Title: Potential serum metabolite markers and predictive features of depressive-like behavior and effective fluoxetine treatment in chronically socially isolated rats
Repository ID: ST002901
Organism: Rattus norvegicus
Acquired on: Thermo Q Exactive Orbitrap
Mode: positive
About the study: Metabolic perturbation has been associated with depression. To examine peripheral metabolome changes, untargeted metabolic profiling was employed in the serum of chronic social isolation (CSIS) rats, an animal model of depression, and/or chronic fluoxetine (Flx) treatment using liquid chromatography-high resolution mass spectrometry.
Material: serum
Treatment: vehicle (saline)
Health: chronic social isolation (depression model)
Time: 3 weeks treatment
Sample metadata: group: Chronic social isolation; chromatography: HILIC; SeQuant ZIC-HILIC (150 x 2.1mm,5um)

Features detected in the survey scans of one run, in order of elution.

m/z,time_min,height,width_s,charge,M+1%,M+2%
234.0674,6.27,1.4e5,13,-,-,-
185.0592,6.27,8.0e4,13,-,-,-
330.2627,6.27,7.7e4,13,-,-,-
243.1486,6.27,6.2e4,20,-,-,-
302.3042,6.27,6.0e4,13,-,-,-
63.0184,6.27,5.7e4,13,-,-,-
168.0565,6.27,4.9e4,13,-,-,-
267.1711,6.27,4.4e4,130,-,-,-
83.0426,6.27,3.0e4,30,-,-,-
84.0805,6.32,4.6e5,57,-,-,-
269.0945,6.32,3.1e5,17,1,15,-
368.1540,6.32,1.7e5,17,-,-,-
174.1485,6.32,1.3e5,13,-,-,-
590.1987,6.32,6.6e4,13,-,-,-
328.2472,6.32,5.5e4,20,-,-,-
740.5196,6.32,5.1e4,23,-,-,-
742.5348,6.32,4.9e4,30,-,-,-
143.1176,6.32,3.4e4,23,-,-,-
130.0609,6.32,3.1e4,40,-,-,-
176.0372,6.32,2.7e4,20,-,-,-
116.1067,6.38,7.4e5,17,-,-,-
124.0867,6.38,7.7e4,17,-,-,-
141.1132,6.38,7.1e4,110,-,-,-
690.5042,6.38,6.4e4,23,-,-,-
768.5490,6.38,3.9e4,43,-,-,-
85.0395,6.38,2.4e4,33,-,-,-
752.5542,6.38,2.3e4,23,-,-,-
124.0584,6.38,2.1e4,40,-,-,-
316.2473,6.44,1.1e6,17,1,22,-
211.0693,6.44,7.5e5,17,1,12,-
191.0618,6.44,2.4e5,13,-,-,-
141.0098,6.44,1.8e5,17,-,-,-
175.0862,6.44,1.1e5,17,-,-,-
193.0588,6.44,8.4e4,13,-,-,-
201.9906,6.44,5.7e4,50,-,-,-
143.0069,6.44,5.3e4,13,-,-,-
256.1087,6.44,4.2e4,17,-,-,-
314.2316,6.49,9.2e5,17,1,20,-
533.3242,6.49,7.6e5,13,1,28,-
480.2765,6.49,3.4e5,13,-,-,-
128.0617,6.49,3.2e5,27,-,-,-
233.1280,6.49,1.4e5,17,-,-,-
210.0867,6.49,1.1e5,20,-,-,-
125.1070,6.49,6.4e4,27,-,-,-
63.5224,6.49,6.4e4,23,-,-,-
142.0727,6.49,4.1e4,30,-,-,-
193.0411,6.55,1.2e6,17,1,10,38
358.1849,6.55,4.9e5,13,-,-,-
436.1589,6.55,3.3e5,13,-,-,-
158.1537,6.55,2.9e5,13,-,-,-
658.2025,6.55,2.5e5,13,-,-,-
312.2159,6.55,2.0e5,16,-,-,-
83.0516,6.55,1.8e5,63,-,-,-
157.0604,6.55,1.7e5,13,-,-,-
120.0554,6.55,1.2e5,183,-,-,-
97.0758,6.55,1.0e5,16,-,-,-
111.0550,6.55,9.8e4,20,-,-,-
172.1327,6.55,9.4e4,13,-,-,-
172.0964,6.55,8.4e4,16,-,-,-
220.0517,6.55,8.0e4,20,-,-,-
302.2314,6.55,7.5e4,13,-,-,-
300.2158,6.55,7.5e4,20,-,-,-
103.0693,6.55,7.4e4,90,-,-,-
240.0545,6.55,7.1e4,16,-,-,-
145.9852,6.55,5.8e4,180,-,-,-
542.1407,6.55,5.3e4,36,-,-,-
155.1176,6.55,4.8e4,53,-,-,-
718.5351,6.55,4.2e4,20,-,-,-
165.0462,6.55,4.1e4,47,-,-,-
158.0961,6.55,4.0e4,57,-,-,-
87.0996,6.55,3.2e4,46,-,-,-
129.1384,6.55,3.0e4,40,-,-,-
142.0774,6.60,1.4e6,16,1,13,3
84.0572,6.60,1.2e6,16,-,-,-
242.1742,6.60,7.3e5,13,-,-,-
218.1381,6.60,2.5e5,13,-,-,-
142.1224,6.60,2.0e5,16,-,-,-
351.0156,6.60,1.5e5,13,-,-,-
139.0306,6.60,1.2e5,16,-,-,-
169.0643,6.60,1.1e5,23,-,-,-
162.0577,6.60,1.1e5,20,-,-,-
83.0384,6.60,7.0e4,37,-,-,-
172.9559,6.60,5.9e4,40,-,-,-
240.0373,6.60,5.8e4,13,-,-,-
381.0282,6.60,5.6e4,23,-,-,-
60.2694,6.60,4.0e4,20,-,-,-
199.1800,6.60,3.7e4,63,-,-,-
178.1222,6.60,3.5e4,53,-,-,-
244.1898,6.60,3.4e4,27,-,-,-
108.0806,6.60,3.3e4,66,-,-,-
169.9768,6.60,2.9e4,37,-,-,-
126.0659,6.60,2.9e4,40,-,-,-
138.9943,6.66,1.2e6,16,1,8,30
115.0540,6.66,1.1e6,20,1,8,-
141.0695,6.66,1.0e6,16,1,12,-
163.0305,6.66,1.0e6,16,1,13,42
236.0831,6.66,9.3e5,20,1,12,29
116.0704,6.66,6.8e5,50,1,7,6
241.0758,6.66,5.8e5,16,-,-,-
188.1277,6.66,5.4e5,20,1,12,-
179.0254,6.66,5.3e5,16,1,10,30
181.0410,6.66,5.0e5,20,1,9,31
128.0617,6.66,4.8e5,10,1,15,-
116.0618,6.66,4.7e5,23,1,9,-
117.0696,6.66,4.4e5,20,1,10,-
463.1651,6.66,4.3e5,13,-,-,-
224.0945,6.66,4.2e5,13,-,-,-
200.1641,6.66,3.7e5,27,1,12,-
64.0158,6.66,3.5e5,67,-,-,-
60.0185,6.66,3.3e5,16,-,-,-
166.0529,6.66,3.0e5,13,-,-,-
152.0258,6.66,2.9e5,20,-,-,-
170.0722,6.66,2.8e5,16,1,16,-
204.0570,6.66,2.5e5,16,-,-,-
242.0621,6.66,2.4e5,16,-,-,-
168.0803,6.66,2.4e5,20,-,-,-
162.0227,6.66,2.2e5,16,-,-,-
182.0960,6.66,2.0e5,20,-,-,-
213.1228,6.66,1.9e5,16,-,-,-
242.0650,6.66,1.7e5,23,-,-,-
246.0671,6.66,1.7e5,23,-,-,-
243.0726,6.66,1.6e5,23,-,-,-
149.0148,6.66,1.4e5,20,-,-,-
435.2050,6.66,1.2e5,16,-,-,-
60.5178,6.66,1.1e5,16,-,-,-
181.9879,6.66,1.0e5,50,-,-,-
83.0486,6.66,9.9e4,117,-,-,-
156.0805,6.66,9.6e4,20,-,-,-
489.7958,6.66,9.3e4,23,-,-,-
213.9824,6.66,8.4e4,40,-,-,-
206.0541,6.66,8.2e4,16,-,-,-
131.0852,6.66,8.2e4,16,-,-,-
154.0228,6.66,7.7e4,16,-,-,-
194.0727,6.66,7.1e4,30,-,-,-
111.0438,6.66,6.9e4,13,-,-,-
83.0464,6.66,6.8e4,77,-,-,-
167.0618,6.66,6.2e4,27,-,-,-
167.0255,6.66,5.9e4,30,-,-,-
167.0892,6.66,4.8e4,37,-,-,-
83.0435,6.66,4.8e4,47,-,-,-
126.0546,6.66,4.7e4,26,-,-,-
80.0367,6.66,4.4e4,57,-,-,-
189.0801,6.66,4.4e4,20,-,-,-
489.8149,6.66,4.2e4,30,-,-,-
93.0446,6.66,4.0e4,73,-,-,-
160.0754,6.66,4.0e4,40,-,-,-
144.0566,6.66,3.6e4,23,-,-,-
370.9992,6.66,3.5e4,13,-,-,-
141.9579,6.66,3.2e4,43,-,-,-
484.0644,6.66,2.9e4,23,-,-,-
103.0630,6.66,2.9e4,57,-,-,-
254.1743,6.66,2.8e4,13,-,-,-
282.2782,6.71,1.3e6,13,-,-,-
457.1835,6.71,6.1e5,13,-,-,-
184.0634,6.71,4.4e5,17,-,-,-
218.1130,6.71,3.2e5,13,-,-,-
201.0866,6.71,2.1e5,17,1,17,-
321.1257,6.71,1.8e5,13,-,-,-
456.3304,6.71,1.4e5,13,-,-,-
83.0799,6.71,9.3e4,26,-,-,-
140.0259,6.71,6.3e4,20,-,-,-
223.9878,6.71,6.0e4,50,-,-,-
248.0642,6.71,5.9e4,27,-,-,-
328.3198,6.71,5.8e4,40,-,-,-
371.3702,6.71,5.5e4,37,-,-,-
60.0809,6.71,4.3e4,53,-,-,-
105.0445,6.71,4.2e4,77,-,-,-
91.9496,6.71,3.0e4,50,-,-,-
286.2004,6.77,7.4e5,13,-,-,-
216.1589,6.77,2.1e5,13,-,-,-
170.1171,6.77,1.5e5,30,-,-,-
158.1172,6.77,1.4e5,17,-,-,-
88.1118,6.77,1.2e5,30,-,-,-
114.0548,6.77,5.6e4,33,-,-,-
195.1448,6.77,5.5e4,13,-,-,-
274.2005,6.82,6.3e5,13,1,15,-
130.0860,6.82,6.2e5,73,-,-,-
804.5880,6.82,5.1e5,10,-,-,-
774.5411,6.82,4.9e5,10,-,-,-
806.6027,6.82,3.0e5,14,1,51,-
409.1781,6.82,1.9e5,13,-,-,-
272.1848,6.82,1.7e5,17,-,-,-
369.3509,6.82,9.3e4,34,-,-,-
83.0731,6.82,8.7e4,30,-,-,-
216.1227,6.82,7.7e4,83,-,-,-
156.1016,6.82,6.0e4,17,-,-,-
110.0599,6.82,4.3e4,73,-,-,-
83.0764,6.82,4.1e4,30,-,-,-
371.3147,6.82,3.8e4,20,-,-,-
209.1381,6.82,2.5e4,33,-,-,-
748.5257,6.88,9.7e5,14,1,50,-
776.5564,6.88,8.3e5,10,1,53,-
780.5879,6.88,8.3e5,14,1,45,-
778.5716,6.88,5.5e5,14,1,51,-
808.6188,6.88,2.4e5,14,1,44,-
160.0966,6.88,1.0e5,27,-,-,-
764.5547,6.88,8.1e4,14,-,-,-
232.1537,6.88,2.9e4,40,-,-,-
627.5331,6.93,1.4e6,17,1,46,11
724.5258,6.93,6.8e5,14,1,47,-
